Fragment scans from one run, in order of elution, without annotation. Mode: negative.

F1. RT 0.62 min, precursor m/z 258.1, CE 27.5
153.0 21
171.1 999
213.9 23
239.1 27

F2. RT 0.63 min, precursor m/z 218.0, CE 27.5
168.0 999

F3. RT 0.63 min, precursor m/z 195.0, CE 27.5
99.0 55
128.9 999
158.9 161
177.1 313

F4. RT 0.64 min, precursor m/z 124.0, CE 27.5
124.1 999

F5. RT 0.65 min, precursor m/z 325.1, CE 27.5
127.1 30
145.0 999
178.9 62

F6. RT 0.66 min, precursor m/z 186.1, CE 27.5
87.0 44
89.0 46
91.0 134
92.0 264
93.0 275
103.9 82
109.8 76
110.7 82
111.6 64
112.9 62
114.9 48
116.0 151
117.0 136
118.0 146
121.3 57
122.1 132
123.1 183
124.0 408
125.0 46
130.2 60
134.0 80
135.0 131
136.1 80
139.1 47
140.9 143
142.1 102
146.0 208
147.1 432
148.0 481
149.1 101
154.1 67
155.0 53
165.1 90
166.0 554
167.0 999
168.0 378

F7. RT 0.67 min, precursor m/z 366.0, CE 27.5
112.9 28
118.9 35
143.0 54
160.9 37
179.0 999
180.1 38
184.1 65
185.0 167
186.0 190
209.9 24
246.1 25
271.0 21
272.1 20
275.3 40
276.0 80
280.1 23
281.0 45
282.1 22
303.9 21
305.1 23
306.1 45
310.8 35
321.0 48
322.0 23
347.2 30
348.1 32

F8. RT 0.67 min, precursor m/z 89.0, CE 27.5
59.0 114
70.9 151
88.9 999

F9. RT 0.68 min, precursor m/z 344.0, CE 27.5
164.1 999

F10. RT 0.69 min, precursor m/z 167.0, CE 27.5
123.9 442
167.0 999

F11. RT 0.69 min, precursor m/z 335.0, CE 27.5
166.9 999

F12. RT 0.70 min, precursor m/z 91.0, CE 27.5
59.0 20
71.0 27
89.1 38
91.1 999

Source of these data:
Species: Rattus norvegicus
Acquired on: Thermo Q Exactive Orbitrap
Material: brain tissue
Method: negative mode, reversed phase C18-PFP
This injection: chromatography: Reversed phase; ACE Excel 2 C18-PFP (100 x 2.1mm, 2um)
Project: Cocaine administration and withdrawal
Repository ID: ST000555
